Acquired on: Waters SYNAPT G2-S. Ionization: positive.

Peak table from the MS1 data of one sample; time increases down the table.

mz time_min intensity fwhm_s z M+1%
756.533 0.42 1.6e3 15 - -
194.119 0.55 4.6e3 32 - -
497.236 0.60 1.5e4 23 - -
717.466 0.65 8.7e3 20 - -
231.100 0.65 7.0e3 23 - -
943.634 0.65 6.7e3 20 - -
491.302 0.65 6.5e3 17 - -
245.116 0.65 3.5e3 12 - -
123.117 0.65 2.8e3 29 - -
503.325 0.75 1.6e4 18 - -
389.254 0.75 1.2e4 18 - -
667.952 0.81 4.1e3 26 2 85
172.170 0.81 3.7e3 46 - -
724.965 0.86 8.9e3 14 2 86
543.336 0.86 5.6e3 23 - -
936.567 0.86 5.3e3 17 - -
980.593 0.86 4.9e3 26 - -
1024.620 0.86 4.1e3 29 - -
445.970 0.86 3.3e3 12 3 73
218.110 0.91 2.0e3 145 - -
409.283 0.96 1.2e4 17 - -
300.290 0.96 1.2e4 14 - -
249.185 0.96 3.6e3 145 - -
319.226 0.96 1.9e3 55 - -
516.302 1.04 3.7e3 171 - -
551.345 1.04 3.1e3 122 - -
1040.629 1.04 2.9e3 139 - -
503.308 1.04 2.6e3 90 - -
106.065 1.04 2.1e3 95 - -
621.437 1.04 2.0e3 52 - -
490.230 1.09 1.2e4 15 - -
683.426 1.09 8.7e3 23 1 37
727.452 1.09 6.6e3 20 - -
952.577 1.09 3.6e3 177 - -
908.550 1.09 2.9e3 145 - -
639.400 1.14 8.7e3 23 - -
475.325 1.14 4.0e3 367 - -
286.129 1.14 2.0e3 23 - -
284.331 1.19 1.6e4 12 - -
580.360 1.24 1.2e4 12 - -
437.313 1.24 3.7e3 324 - -
353.265 1.24 3.7e3 32 - -
741.459 1.24 2.2e3 107 - -
526.431 1.24 1.8e3 23 - -
650.438 1.29 1.3e4 9 - -
556.442 1.29 3.8e3 367 - -
194.119 1.29 3.5e3 15 - -
600.466 1.29 2.9e3 32 - -
578.373 1.29 2.0e3 41 - -
312.326 1.34 1.6e4 9 - -
595.873 1.34 2.5e3 162 - -
477.309 1.34 2.5e3 49 - -
621.390 1.34 2.3e3 23 - -
326.966 1.39 7.7e3 72 - -
363.310 1.44 2.9e3 174 - -
303.232 1.44 2.4e3 20 - -
285.221 1.44 2.2e3 23 - -
512.413 1.52 8.4e3 14 - -
268.979 1.52 7.6e3 41 - -
286.989 1.52 6.2e3 50 - -
416.373 1.52 4.1e3 23 - -
224.128 1.52 3.2e3 168 - -
936.567 1.52 1.9e3 116 - -
167.118 1.52 1.6e3 32 - -
482.404 1.57 1.9e3 35 - -
241.203 1.57 1.9e3 12 - -
344.976 1.62 3.7e3 69 - -
255.232 1.62 3.4e3 26 - -
168.048 1.62 2.8e3 168 - -
303.144 1.62 1.6e3 23 - -
216.129 1.72 2.9e3 159 - -
104.107 1.77 1.6e4 12 - -
187.126 1.77 1.9e3 49 - -
584.473 1.82 3.8e3 76 - -
442.191 1.82 1.8e3 26 - -
353.263 2.00 4.2e3 119 - -
325.272 2.00 1.9e3 44 - -
1024.620 2.00 1.8e3 38 - -
121.040 2.05 2.2e3 142 - -
415.232 2.05 2.1e3 50 - -
187.060 2.10 1.6e4 334 - -
194.119 2.10 3.8e3 23 - -
1097.796 2.10 2.1e3 78 - -
265.253 2.10 2.0e3 84 - -
329.178 2.10 1.8e3 29 - -
411.340 2.10 1.7e3 29 - -
153.139 2.15 2.1e3 145 - -
1053.768 2.15 2.0e3 29 - -
158.097 2.15 2.0e3 73 - -
519.382 2.20 2.7e3 58 - -
482.861 2.20 2.0e3 41 - -
216.086 2.20 1.9e3 98 - -
112.096 2.20 1.8e3 12 - -
662.414 2.20 1.7e3 23 - -
225.179 2.25 2.3e3 157 - -
139.087 2.25 2.1e3 99 - -
921.690 2.25 2.1e3 24 - -
139.123 2.25 1.9e3 29 - -
74.097 2.30 2.2e3 113 - -
565.355 2.35 8.8e3 267 - -
